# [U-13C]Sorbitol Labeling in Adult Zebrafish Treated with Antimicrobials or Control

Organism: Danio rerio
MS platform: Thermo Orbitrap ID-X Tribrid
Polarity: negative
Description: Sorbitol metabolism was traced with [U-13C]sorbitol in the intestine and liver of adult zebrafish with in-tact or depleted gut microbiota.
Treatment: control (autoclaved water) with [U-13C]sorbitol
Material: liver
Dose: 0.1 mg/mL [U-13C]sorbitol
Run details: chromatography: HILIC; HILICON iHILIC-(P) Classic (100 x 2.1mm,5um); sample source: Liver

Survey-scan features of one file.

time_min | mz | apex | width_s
1.39 | 483.273 | 3.4e3 | 4
1.40 | 241.146 | 3.7e3 | 4
1.40 | 331.176 | 3.1e3 | 6
1.41 | 228.070 | 9.9e3 | 7
1.41 | 513.289 | 9.9e3 | 5
1.41 | 517.312 | 3.6e3 | 7
1.41 | 157.119 | 9.0e3 | 3
1.41 | 157.117 | 4.7e3 | 2
1.41 | 169.050 | 3.6e3 | 11
1.42 | 213.149 | 1.7e4 | 7
1.42 | 871.692 | 4.7e3 | 7
1.42 | 298.112 | 4.0e3 | 6
1.42 | 274.111 | 3.7e3 | 6
1.42 | 305.250 | 3.7e3 | 5
1.42 | 370.170 | 3.2e3 | 7
1.43 | 243.196 | 4.0e3 | 8
1.43 | 217.004 | 3.2e3 | 5
1.44 | 293.186 | 7.6e3 | 5
1.44 | 344.183 | 4.9e3 | 5
1.44 | 253.111 | 3.5e3 | 4
1.44 | 113.000 | 3.3e3 | 6
1.45 | 515.305 | 9.0e4 | 7
1.45 | 761.582 | 3.2e4 | 5
1.45 | 438.188 | 4.4e3 | 7
1.45 | 265.181 | 3.2e3 | 4
1.46 | 251.150 | 2.2e4 | 4
1.46 | 376.144 | 6.6e3 | 5
1.47 | 112.986 | 9.8e4 | 5
1.47 | 481.236 | 9.0e3 | 4
1.48 | 169.123 | 1.3e4 | 4
1.48 | 259.155 | 8.0e3 | 4
1.48 | 229.180 | 6.4e3 | 5
1.48 | 344.153 | 5.0e3 | 4
1.48 | 325.166 | 4.2e3 | 13
1.48 | 501.289 | 3.5e3 | 3
1.48 | 199.134 | 2.2e4 | 5
1.48 | 381.192 | 2.0e4 | 3
1.48 | 155.108 | 1.2e4 | 3
1.48 | 253.144 | 1.2e4 | 5
1.48 | 285.126 | 1.1e4 | 3
1.48 | 245.139 | 9.2e3 | 4
1.48 | 608.393 | 8.2e3 | 3
1.48 | 319.176 | 7.6e3 | 3
1.48 | 308.026 | 6.7e3 | 6
1.48 | 421.224 | 5.4e3 | 3
1.48 | 513.665 | 5.2e3 | 4
1.48 | 435.251 | 5.1e3 | 3
1.48 | 455.220 | 5.1e3 | 2
1.48 | 527.268 | 5.0e3 | 4
1.48 | 257.175 | 4.5e3 | 4
1.48 | 343.176 | 4.3e3 | 4
1.48 | 301.165 | 3.2e3 | 12
1.48 | 273.170 | 3.1e3 | 5
1.49 | 241.144 | 1.1e5 | 3
1.49 | 582.377 | 1.1e5 | 3
1.49 | 578.346 | 9.5e4 | 3
1.49 | 185.118 | 7.3e4 | 3
1.49 | 177.092 | 7.0e4 | 2
1.49 | 129.092 | 5.5e4 | 2
1.49 | 524.278 | 5.5e4 | 3
1.49 | 498.290 | 5.0e4 | 3
1.49 | 626.346 | 4.5e4 | 3
1.49 | 529.284 | 4.1e4 | 3
1.49 | 201.113 | 3.6e4 | 4
1.49 | 248.096 | 3.5e4 | 2
1.49 | 478.294 | 3.5e4 | 3
1.49 | 568.362 | 2.3e4 | 3
1.49 | 215.165 | 1.9e4 | 3
1.49 | 600.330 | 1.6e4 | 3
1.49 | 197.118 | 1.5e4 | 3
1.49 | 498.263 | 1.5e4 | 3
1.49 | 202.079 | 1.3e4 | 5
1.49 | 229.144 | 1.3e4 | 2
1.49 | 552.331 | 1.1e4 | 2
1.49 | 173.423 | 1.1e4 | 3
1.49 | 213.015 | 1.1e4 | 3
1.49 | 201.150 | 1.0e4 | 4
1.49 | 217.144 | 9.9e3 | 6
1.49 | 617.273 | 9.4e3 | 3
1.49 | 606.377 | 9.2e3 | 3
1.49 | 506.325 | 8.9e3 | 3
1.49 | 504.309 | 8.9e3 | 3
1.49 | 568.268 | 8.8e3 | 2
1.49 | 545.315 | 8.7e3 | 3
1.49 | 277.144 | 8.7e3 | 3
1.49 | 547.294 | 8.0e3 | 2
1.49 | 619.289 | 7.8e3 | 3
1.49 | 197.154 | 7.8e3 | 11
1.49 | 576.330 | 7.6e3 | 3
1.49 | 532.323 | 7.6e3 | 3
1.49 | 225.113 | 7.1e3 | 3
1.49 | 247.118 | 7.0e3 | 7
1.49 | 628.362 | 6.5e3 | 2
1.49 | 540.331 | 6.5e3 | 3
1.49 | 540.367 | 6.3e3 | 2
1.49 | 243.160 | 6.3e3 | 4
1.49 | 293.187 | 6.2e3 | 5
1.49 | 345.192 | 6.2e3 | 3
1.49 | 264.091 | 6.0e3 | 2
1.49 | 213.076 | 5.9e3 | 4
1.49 | 245.141 | 5.9e3 | 4
1.49 | 132.827 | 5.8e3 | 3
1.49 | 168.103 | 5.7e3 | 2
1.49 | 364.180 | 5.6e3 | 3
1.49 | 132.825 | 5.6e3 | 3
1.49 | 245.048 | 5.5e3 | 3
1.49 | 127.076 | 5.5e3 | 3
1.49 | 543.300 | 5.4e3 | 2
1.49 | 613.302 | 5.3e3 | 2
1.49 | 500.278 | 5.0e3 | 2
1.49 | 228.160 | 4.9e3 | 2
1.49 | 247.082 | 4.8e3 | 3
1.49 | 167.107 | 4.7e3 | 3
1.49 | 193.087 | 4.6e3 | 4
1.49 | 283.155 | 4.5e3 | 4
1.49 | 178.051 | 4.5e3 | 3
1.49 | 538.352 | 4.5e3 | 4
1.49 | 433.236 | 4.5e3 | 2
1.49 | 303.145 | 4.4e3 | 5
1.49 | 350.164 | 4.4e3 | 3
1.49 | 87.045 | 4.3e3 | 6
1.49 | 257.103 | 4.3e3 | 3
1.49 | 153.056 | 4.2e3 | 4
1.49 | 275.149 | 3.8e3 | 5
1.49 | 305.160 | 3.7e3 | 6
1.49 | 231.160 | 3.6e3 | 4
1.49 | 530.302 | 3.6e3 | 4
1.49 | 289.165 | 3.2e3 | 4
1.49 | 181.123 | 3.2e3 | 3
1.50 | 514.284 | 1.1e5 | 3
1.50 | 159.103 | 1.0e5 | 3
1.50 | 452.278 | 7.7e4 | 3
1.50 | 189.113 | 5.1e4 | 3
1.50 | 183.102 | 4.3e4 | 3
1.50 | 163.076 | 3.9e4 | 3
1.50 | 242.176 | 3.2e4 | 3
1.50 | 115.076 | 3.0e4 | 3
1.50 | 356.171 | 2.9e4 | 10
1.50 | 185.082 | 2.7e4 | 4
1.50 | 199.097 | 2.4e4 | 3
1.50 | 256.064 | 2.0e4 | 3
1.50 | 101.061 | 1.7e4 | 3
1.50 | 213.113 | 1.7e4 | 3
1.50 | 203.128 | 1.5e4 | 3
1.50 | 476.278 | 1.4e4 | 3
1.50 | 397.187 | 1.3e4 | 3
1.50 | 211.098 | 1.3e4 | 3
1.50 | 203.092 | 1.2e4 | 4
1.50 | 261.134 | 1.1e4 | 3
1.50 | 242.049 | 1.0e4 | 2
1.50 | 197.082 | 1.0e4 | 3
1.50 | 231.123 | 9.5e3 | 4
1.50 | 151.043 | 9.3e3 | 3
1.50 | 201.149 | 9.2e3 | 3
1.50 | 205.108 | 9.0e3 | 3
1.50 | 154.087 | 8.8e3 | 4
1.50 | 149.061 | 8.8e3 | 4
1.50 | 243.124 | 8.6e3 | 3
1.50 | 362.164 | 8.4e3 | 2
1.50 | 183.139 | 7.9e3 | 8
1.50 | 599.320 | 7.8e3 | 3
1.50 | 466.293 | 7.7e3 | 3
1.50 | 121.039 | 7.6e3 | 4
1.50 | 360.148 | 6.7e3 | 2
1.50 | 483.116 | 6.4e3 | 5
1.50 | 259.118 | 6.2e3 | 9
1.50 | 99.020 | 6.0e3 | 8
1.50 | 409.236 | 6.0e3 | 2
1.50 | 263.150 | 5.6e3 | 1
1.50 | 237.124 | 5.6e3 | 2
1.50 | 290.107 | 5.4e3 | 2
1.50 | 436.283 | 5.2e3 | 3
1.50 | 310.112 | 5.1e3 | 2
1.50 | 269.139 | 5.1e3 | 15
1.50 | 243.171 | 5.0e3 | 2
1.50 | 255.160 | 5.0e3 | 6
1.50 | 233.103 | 4.8e3 | 5
1.50 | 332.117 | 4.8e3 | 2
1.50 | 239.092 | 4.7e3 | 3
1.50 | 191.092 | 4.7e3 | 2
1.50 | 273.134 | 4.6e3 | 3
1.50 | 501.666 | 4.5e3 | 2
1.50 | 153.092 | 4.3e3 | 3
1.50 | 219.123 | 4.3e3 | 3
1.50 | 271.154 | 4.3e3 | 5
1.50 | 182.045 | 4.1e3 | 4
1.50 | 329.190 | 4.0e3 | 2
1.50 | 295.154 | 3.9e3 | 2
1.50 | 275.114 | 3.9e3 | 3
1.50 | 200.129 | 3.8e3 | 3
1.50 | 287.150 | 3.7e3 | 4
1.50 | 127.113 | 3.5e3 | 3
1.51 | 169.087 | 3.1e4 | 4
1.51 | 220.064 | 2.0e4 | 2
1.51 | 155.071 | 2.0e4 | 4
1.51 | 211.097 | 1.5e4 | 4
1.51 | 159.066 | 1.4e4 | 18
1.51 | 215.128 | 1.4e4 | 4
1.51 | 215.092 | 1.3e4 | 4
1.51 | 217.108 | 1.1e4 | 4
